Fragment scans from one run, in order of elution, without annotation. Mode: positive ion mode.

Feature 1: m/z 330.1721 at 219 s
217.1314  100
245.1123  80
120.0785  52
143.1159  33
171.1107  33
141.1002  30
218.1337  18
225.0955  16
169.0965  14
227.0994  14

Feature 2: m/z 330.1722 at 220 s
217.1324  100
245.1113  64
120.0784  52
143.1157  38
171.1111  32
141.1002  26
169.0956  19
218.1339  15
225.0990  11
227.1009  11

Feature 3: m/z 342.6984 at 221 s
215.1371  100
243.1324  71
213.0848  27
86.0947  14
230.1133  12
244.1357  10
216.1423  10
183.1483  6
197.1264  6
133.0580  5

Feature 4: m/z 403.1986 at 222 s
251.1199  100
206.0978  56
212.1385  46
195.1117  39
226.1169  39
120.0790  32
323.1693  32
279.1150  29
205.1174  24
198.1213  23

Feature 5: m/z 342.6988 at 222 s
215.1366  100
243.1323  91
86.0942  24
213.0856  23
244.1342  16
216.1405  15
230.1117  12
197.1270  11
102.0521  10
183.1488  10

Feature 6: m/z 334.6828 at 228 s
201.1218  100
167.0799  50
156.1005  46
212.1012  42
229.1530  42
195.0753  26
184.1067  24
309.1435  23
239.1382  19
141.1002  19

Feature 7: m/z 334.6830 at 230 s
201.1216  100
167.0794  53
156.1001  48
229.1529  46
212.1014  42
184.1055  35
195.0740  22
125.0691  21
141.0992  20
309.1425  19

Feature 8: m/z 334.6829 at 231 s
201.1220  100
167.0800  49
156.1007  42
212.1023  40
229.1526  37
184.1058  32
141.1005  27
125.0684  21
195.0758  20
309.1472  19

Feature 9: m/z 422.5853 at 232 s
359.1892  100
226.1187  98
129.1010  69
262.1368  62
199.1085  52
136.0734  49
198.1212  44
213.0845  37
155.0784  37
185.0896  34

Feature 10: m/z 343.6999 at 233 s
214.1273  100
169.1062  71
197.1008  49
186.1321  48
229.1521  33
112.0848  29
155.0788  27
217.1315  22
127.0837  20
311.1793  18

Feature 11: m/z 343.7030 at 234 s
214.1294  100
169.1070  88
197.1018  52
186.1339  46
112.0851  36
229.1531  32
155.0799  31
127.0851  22
217.1323  21
311.1835  17

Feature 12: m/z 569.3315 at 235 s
230.1106  100
226.1159  46
468.2408  37
213.0835  21
169.1304  20
339.1983  17
359.1905  12
197.1256  11
231.1134  11
198.1198  8

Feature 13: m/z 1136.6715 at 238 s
1136.6732  100
907.5649  21
908.5649  10
680.4005  9
808.4944  6
581.3277  6
468.2429  5
226.1185  4
909.5154  4
730.3622  3

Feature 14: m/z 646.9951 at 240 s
428.2111  100
331.1594  53
226.1167  45
266.1242  40
363.1753  36
419.7182  34
120.0783  32
278.1481  29
616.8269  29
296.1590  28

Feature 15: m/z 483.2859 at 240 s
215.1373  100
183.1474  28
211.1413  27
308.1939  19
409.2436  15
216.1397  14
391.2334  14
294.1783  10
195.1099  10
312.1924  10

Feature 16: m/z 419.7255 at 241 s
155.0794  100
230.1122  92
217.1320  75
183.1471  69
337.2222  46
245.1270  40
213.0852  38
252.1328  31
399.2015  22
240.1686  22

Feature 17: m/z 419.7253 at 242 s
155.0796  100
230.1114  93
217.1318  71
183.1470  67
337.2211  42
245.1263  40
213.0851  36
252.1320  34
240.1686  22
399.2007  21

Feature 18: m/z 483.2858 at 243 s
215.1369  100
183.1472  40
211.1428  33
308.1915  25
86.0944  16
391.2290  15
409.2343  14
294.1747  11
195.1126  11
216.1409  11

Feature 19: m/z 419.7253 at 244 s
155.0793  100
230.1123  90
217.1316  74
183.1477  64
337.2220  52
245.1266  38
213.0847  36
252.1326  30
240.1680  21
399.2015  21

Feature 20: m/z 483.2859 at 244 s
215.1375  100
183.1477  36
211.1420  31
308.1954  22
391.2310  14
216.1405  13
409.2425  12
195.1124  11
312.1907  11
294.1811  9

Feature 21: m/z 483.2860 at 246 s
215.1376  100
211.1421  30
183.1465  30
308.1953  23
409.2403  15
216.1407  11
391.2328  11
195.1111  10
312.1894  10
426.2711  9

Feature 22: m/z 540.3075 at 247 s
215.1372  100
200.1373  76
155.1157  21
308.1950  17
183.1106  15
183.1471  14
211.1426  13
409.2415  13
141.0999  12
216.1400  11

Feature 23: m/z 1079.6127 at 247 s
1079.6157  100
852.4844  93
853.4880  42
865.4755  31
638.3445  27
308.1961  15
866.4756  12
409.2462  10
854.4820  10
639.3478  9

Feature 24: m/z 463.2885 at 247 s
226.1171  100
339.2012  30
129.1010  25
198.1215  24
115.0844  12
197.1258  11
227.1213  10
86.0938  10
453.2807  8
215.1378  7

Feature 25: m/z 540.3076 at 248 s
215.1374  100
200.1376  71
155.1160  19
308.1952  17
409.2433  16
183.1112  15
216.1407  13
537.3021  12
211.1435  12
183.1463  12

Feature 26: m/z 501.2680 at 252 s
230.1117  100
226.1166  70
468.2426  45
339.2007  38
213.0853  29
169.1307  26
215.1376  26
197.1262  26
325.1855  24
136.0733  20

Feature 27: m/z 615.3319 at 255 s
217.1323  100
359.1914  80
136.0742  75
337.2219  60
235.1428  56
245.1270  42
244.1290  37
365.2182  35
341.1808  34
183.1480  31

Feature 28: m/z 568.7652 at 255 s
284.1220  100
186.1220  91
397.2058  47
201.1209  42
312.1538  34
155.0790  28
369.2121  28
169.0953  19
141.1007  17
266.1475  17

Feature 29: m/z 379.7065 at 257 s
217.1317  100
245.1267  40
199.1057  35
227.1007  32
229.1158  21
120.0782  20
143.1154  20
268.1642  18
171.1103  16
183.1108  16

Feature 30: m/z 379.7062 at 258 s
217.1319  100
245.1263  41
199.1061  36
227.1012  31
120.0783  22
268.1628  20
143.1159  20
229.1171  19
171.1106  17
183.1109  16

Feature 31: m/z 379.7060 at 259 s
217.1317  100
245.1261  39
199.1060  35
227.1002  31
143.1158  18
229.1167  18
120.0783  17
183.1102  17
171.1106  17
268.1631  16

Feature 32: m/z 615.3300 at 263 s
359.1914  100
136.0734  64
217.1316  63
337.2215  57
262.1384  47
235.1428  45
197.1268  43
365.2172  40
243.1324  35
155.0807  31

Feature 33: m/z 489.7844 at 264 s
229.1525  100
340.1593  85
226.1170  74
326.2056  58
173.1274  48
453.2450  32
425.2509  17
341.1627  17
198.1223  16
312.1639  12

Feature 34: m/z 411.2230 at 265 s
169.1318  100
215.1373  53
197.1261  40
167.0802  23
367.2324  22
195.0740  19
155.0787  17
213.0860  16
272.1578  16
127.0839  16

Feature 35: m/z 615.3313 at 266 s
359.1909  100
217.1316  66
337.2230  60
136.0730  57
235.1418  53
262.1366  41
365.2177  37
183.1479  32
245.1276  32
155.0802  29

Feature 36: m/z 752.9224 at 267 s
215.1374  100
340.1599  40
453.2446  34
653.3602  28
638.3488  27
226.1170  24
635.3499  14
316.1853  13
216.1404  12
654.3627  11

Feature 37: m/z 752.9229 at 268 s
215.1372  100
340.1599  45
453.2442  33
226.1169  28
653.3610  24
638.3497  21
316.1850  13
216.1405  12
425.2493  12
635.3502  11

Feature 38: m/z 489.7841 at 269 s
229.1530  100
340.1603  82
226.1164  73
326.2048  56
173.1265  53
453.2448  29
425.2500  17
198.1208  14
341.1643  12
230.1575  11

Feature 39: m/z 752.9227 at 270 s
215.1376  100
340.1605  45
453.2453  32
226.1179  24
653.3616  24
638.3505  21
216.1414  12
635.3506  12
316.1852  12
425.2502  12

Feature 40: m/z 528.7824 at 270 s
229.1529  100
284.1231  55
155.0797  51
186.1222  35
127.0844  27
397.2065  18
219.1329  12
369.2121  11
169.0950  8
132.0994  8

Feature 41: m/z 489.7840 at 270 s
229.1533  100
226.1170  59
340.1614  58
326.2059  44
173.1266  40
183.1475  38
453.2422  21
425.2501  14
211.1430  12
198.1207  12

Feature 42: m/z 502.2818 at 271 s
215.1364  100
173.1264  84
226.1157  79
340.1592  73
230.1118  63
183.1472  49
453.2450  32
213.0857  32
155.0783  31
337.2187  29

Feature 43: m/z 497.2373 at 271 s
116.0683  100
136.0737  50
230.0757  48
233.1277  46
358.1348  44
247.1030  34
185.0535  29
261.1203  21
359.1212  19
443.1569  18

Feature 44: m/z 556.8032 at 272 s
342.1804  100
227.1024  100
199.1057  99
171.1471  97
455.2637  97
332.1444  94
245.1280  86
217.1324  84
229.1522  62
472.2880  58

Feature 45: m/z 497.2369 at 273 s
116.0681  100
136.0735  66
230.0758  52
233.1266  48
358.1342  45
247.1016  35
120.0779  26
185.0533  25
261.1216  22
244.0909  19

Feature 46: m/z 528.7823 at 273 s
229.1524  100
284.1234  67
155.0799  55
186.1226  39
127.0845  26
397.2071  23
369.2132  17
217.1319  13
256.1263  12
219.1311  12

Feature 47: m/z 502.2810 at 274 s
226.1176  100
173.1265  94
215.1376  89
340.1585  76
183.1482  45
453.2408  33
230.1106  31
217.1308  29
245.1272  27
229.1531  26

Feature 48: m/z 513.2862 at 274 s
245.1133  100
342.1795  41
455.2636  38
217.1320  29
171.1475  25
120.0786  22
427.2681  19
472.2897  17
195.1112  15
358.2107  13

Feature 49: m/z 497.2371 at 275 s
116.0683  100
136.0741  67
230.0757  51
233.1227  38
358.1323  37
120.0782  36
185.0532  34
244.0912  18
202.0789  17
233.1656  16

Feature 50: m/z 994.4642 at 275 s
376.1860  100
261.1221  69
618.2894  57
619.2770  52
994.4594  36
505.2023  33
233.1276  28
358.1339  25
506.1927  24
377.1870  22

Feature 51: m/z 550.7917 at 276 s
230.1117  100
337.2218  43
155.0796  24
136.0733  24
183.1478  24
365.2164  24
217.1316  22
235.1425  20
213.0855  19
252.1331  17

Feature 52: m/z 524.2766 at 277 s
245.1128  100
171.1472  59
425.2076  51
342.1812  39
217.1333  32
455.2641  30
425.7089  29
376.6809  22
120.0785  18
472.2924  18

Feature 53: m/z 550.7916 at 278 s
230.1117  100
337.2216  42
136.0736  28
155.0797  27
183.1472  26
217.1320  22
365.2164  22
235.1422  20
213.0851  19
252.1330  17

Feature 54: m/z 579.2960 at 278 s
229.1528  100
534.2159  22
212.1008  17
167.0779  17
230.1561  15
309.1416  13
183.1492  12
185.0914  12
256.1284  11
120.0788  11

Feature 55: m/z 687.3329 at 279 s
229.1528  100
217.0802  24
212.1015  21
534.2188  20
440.2484  16
230.1560  14
167.0795  10
288.1175  9
309.1434  8
647.3033  6

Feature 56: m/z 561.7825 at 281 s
230.1117  100
136.0738  62
217.1319  46
337.2221  37
235.1423  36
365.2166  21
183.1474  20
155.0795  20
263.1375  17
245.1259  17

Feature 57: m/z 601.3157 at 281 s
337.2197  100
331.1589  98
217.1313  93
365.2154  82
136.0738  79
332.1447  72
155.0792  70
183.1476  68
235.1434  49
252.1332  48

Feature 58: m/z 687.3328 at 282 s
229.1530  100
217.0802  26
534.2183  21
212.1009  20
440.2491  14
230.1555  14
167.0796  12
288.1176  8
185.0903  7
309.1427  7

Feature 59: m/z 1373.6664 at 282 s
1373.6637  100
934.4177  67
440.2487  63
935.4210  35
229.1529  27
916.4084  14
212.1006  13
821.3325  13
441.2516  13
553.3322  10

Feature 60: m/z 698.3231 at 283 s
229.1525  100
217.0795  31
212.1019  18
440.2472  14
534.2167  13
288.1145  10
230.1571  10
183.1473  10
167.0799  9
189.0863  9

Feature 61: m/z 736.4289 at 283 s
213.1214  100
261.1223  13
376.1866  12
214.1262  10
233.1284  10
230.1091  10
229.1544  10
200.1387  7
116.0676  6
638.3577  6

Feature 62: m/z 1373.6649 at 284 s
1373.6630  100
934.4161  68
440.2486  63
935.4188  30
229.1525  25
441.2519  15
821.3307  13
212.1018  13
534.2130  11
916.4068  11

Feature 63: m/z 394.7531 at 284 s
237.1335  100
350.2143  66
229.1515  51
166.0582  48
110.0685  43
261.1317  33
220.1045  32
136.0730  32
217.1308  31
376.1960  29

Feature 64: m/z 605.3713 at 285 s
217.1318  100
245.1272  32
218.1357  23
340.1300  22
116.0686  18
185.1632  11
167.0789  10
363.1775  10
360.1895  10
183.1471  10

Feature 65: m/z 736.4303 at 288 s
213.1218  100
214.1248  14
217.1305  13
229.1534  13
245.1258  9
200.1383  9
638.3515  8
230.1109  5
308.1937  5
215.1349  5

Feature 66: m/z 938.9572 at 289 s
186.1207  100
397.2061  53
214.1169  45
284.1238  43
496.2723  30
229.1543  28
233.1468  26
344.1772  23
201.1230  23
610.3207  23

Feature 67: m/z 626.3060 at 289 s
623.0300  100
624.2433  85
624.0341  34
527.1942  23
183.1483  19
186.1216  15
229.1510  14
541.0092  13
230.1137  12
244.1262  12

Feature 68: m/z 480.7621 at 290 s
226.1178  100
136.0748  82
217.1320  81
245.1263  78
183.1486  74
235.1431  63
155.0798  61
211.1412  55
325.1863  53
244.1265  52

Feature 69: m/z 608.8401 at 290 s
217.1317  100
229.1525  86
183.1477  62
364.1639  46
230.1109  43
211.1432  36
185.0887  33
110.0693  33
245.1263  32
226.1525  30

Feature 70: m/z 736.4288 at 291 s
213.1211  100
183.1473  16
229.1541  15
245.1253  13
638.3501  10
214.1254  9
211.1414  7
200.1388  7
217.1318  7
620.3404  6

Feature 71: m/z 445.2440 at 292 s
136.0734  100
229.1530  95
217.1325  66
245.1275  40
155.0799  39
235.1422  35
383.2282  31
286.1746  29
399.2031  21
127.0847  13

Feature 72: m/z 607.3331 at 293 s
230.1122  100
217.1318  54
183.1466  43
229.1550  37
245.1242  28
244.1265  24
337.2194  23
185.1631  22
365.2145  22
211.1442  21

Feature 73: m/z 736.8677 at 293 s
213.1216  100
183.1478  30
212.1030  26
328.2180  24
229.1538  22
211.1418  22
496.3112  17
214.1246  15
230.1140  15
539.3171  14

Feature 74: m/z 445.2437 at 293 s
136.0736  100
229.1530  73
217.1317  54
155.0798  36
245.1263  30
235.1427  30
286.1736  20
383.2269  18
399.2003  16
127.0843  15

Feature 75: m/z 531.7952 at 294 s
215.1383  100
284.1215  64
187.1053  42
155.0802  35
397.2058  27
244.1271  22
183.1120  21
211.1432  21
183.1474  21
409.2432  19

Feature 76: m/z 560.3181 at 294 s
227.1026  100
455.2655  100
245.1247  98
344.1803  90
217.1326  84
342.1805  81
199.1062  72
472.2922  67
229.1512  63
226.1183  58

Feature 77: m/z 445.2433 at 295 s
136.0736  100
229.1530  76
217.1319  60
155.0792  36
245.1270  35
235.1423  32
286.1747  25
383.2266  21
399.2001  15
127.0843  14

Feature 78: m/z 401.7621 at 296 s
251.1488  100
223.1534  53
364.2306  35
110.0690  34
234.1216  34
166.0592  32
229.1530  29
261.1325  18
183.1475  18
211.1424  16

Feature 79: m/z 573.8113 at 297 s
171.1472  100
474.7411  97
455.2634  81
344.1804  79
227.1006  74
245.1260  65
342.1797  64
199.1065  60
475.2440  52
217.1322  46

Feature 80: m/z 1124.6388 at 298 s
926.4991  100
1124.6378  87
927.5016  52
781.4606  52
583.3230  36
782.4631  24
928.5046  14
584.3265  12
455.2636  9
472.2391  9

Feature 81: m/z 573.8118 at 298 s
171.1472  100
474.7416  98
344.1802  75
455.2646  72
227.1013  70
199.1063  57
342.1803  56
245.1267  53
475.2446  47
217.1322  44

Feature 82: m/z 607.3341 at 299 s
230.1120  100
337.2213  28
183.1465  25
217.1322  22
213.0854  20
185.1635  20
365.2164  19
155.0802  17
136.0735  16
245.1264  16

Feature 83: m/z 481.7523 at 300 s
120.0788  100
227.1018  93
245.1282  56
217.1329  47
326.1685  31
223.1069  24
471.2252  21
199.1056  21
298.1776  13
143.1151  11

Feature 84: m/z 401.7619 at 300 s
251.1477  100
364.2327  39
223.1526  35
110.0687  32
166.0598  31
229.1545  29
249.0961  26
376.1963  21
234.1223  21
178.1325  19

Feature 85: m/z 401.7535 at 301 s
251.1445  100
166.0554  48
229.1501  47
110.0678  41
234.1189  40
364.2269  37
223.1489  31
376.1892  30
249.0906  29
261.1273  23

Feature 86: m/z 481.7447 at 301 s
120.0780  100
120.0988  46
217.0984  43
245.1548  42
227.0935  39
227.1217  37
227.0494  37
217.1167  36
223.1405  34
217.1382  31

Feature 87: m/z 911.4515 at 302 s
798.3565  100
798.3967  68
229.1400  59
244.1215  43
217.1122  40
799.3782  38
428.2105  37
215.1310  37
230.1181  35
183.1445  35

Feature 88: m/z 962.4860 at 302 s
792.3698  100
548.2794  92
326.1826  68
792.4224  63
326.1498  48
227.0984  39
793.3564  39
740.3477  33
570.3079  31
793.4185  31

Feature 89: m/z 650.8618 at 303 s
230.1072  100
201.1187  38
337.2090  28
183.1460  23
245.1206  21
365.2115  20
213.0823  19
173.1227  18
217.1247  17
300.1858  16

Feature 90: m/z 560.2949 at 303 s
455.2557  100
344.1744  98
227.0976  94
342.1734  80
199.1034  75
245.1236  61
472.2830  56
171.1458  51
229.1156  34
427.2620  32

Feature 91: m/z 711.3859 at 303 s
428.2031  100
245.1084  73
229.1484  50
331.1545  44
226.1135  38
673.3254  37
309.1535  26
429.2090  24
698.3736  24
215.1335  24

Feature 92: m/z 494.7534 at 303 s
229.1484  100
217.1286  45
155.0759  36
183.1424  29
337.2128  26
245.1222  21
136.0704  20
286.1719  18
116.0666  16
383.2206  16

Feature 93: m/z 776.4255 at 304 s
245.1116  100
583.3223  32
230.1118  17
725.4183  17
296.1961  13
331.1602  13
584.3237  12
246.1157  12
342.1818  10
707.4045  9

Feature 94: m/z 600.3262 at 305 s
329.1834  100
337.2208  94
217.1324  85
212.1004  80
136.0732  66
245.1274  66
155.0805  58
365.2168  57
235.1411  56
232.1295  56

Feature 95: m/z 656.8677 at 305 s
230.1124  100
213.1581  43
229.1534  40
244.1293  39
337.2195  33
183.1465  31
365.2160  20
213.0838  19
245.1214  16
312.2290  15

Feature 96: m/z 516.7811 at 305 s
171.0752  100
245.1173  81
217.1325  64
183.1461  58
219.0772  55
230.1131  48
110.0681  40
461.2857  33
116.0664  33
169.1307  31

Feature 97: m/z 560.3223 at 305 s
455.2648  100
227.1007  92
342.1809  79
344.1799  79
199.1064  79
171.1474  70
245.1268  69
217.1323  58
472.2905  56
229.1165  44

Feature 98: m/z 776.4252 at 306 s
245.1121  100
583.3224  32
230.1116  21
725.4188  18
296.1955  17
455.2623  13
331.1601  12
197.1265  12
584.3260  12
246.1146  11

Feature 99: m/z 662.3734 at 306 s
245.1118  100
397.2426  20
583.3198  20
496.3134  17
298.1751  13
246.1144  12
342.1807  11
455.2640  10
296.1962  7
230.1122  7

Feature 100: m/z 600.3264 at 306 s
583.3230  100
217.1314  96
329.1799  94
245.1260  89
344.1799  73
337.2227  70
212.1011  68
227.1019  64
199.1071  61
365.2163  59

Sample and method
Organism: Staphylococcus aureus
MS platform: impact
Study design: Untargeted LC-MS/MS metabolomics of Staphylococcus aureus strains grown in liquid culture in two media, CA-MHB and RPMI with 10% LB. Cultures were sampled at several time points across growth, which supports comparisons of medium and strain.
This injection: medium: CA-MHB; method: positive polarity, MS2; strain: LAC; time: 1.0 h
Dataset: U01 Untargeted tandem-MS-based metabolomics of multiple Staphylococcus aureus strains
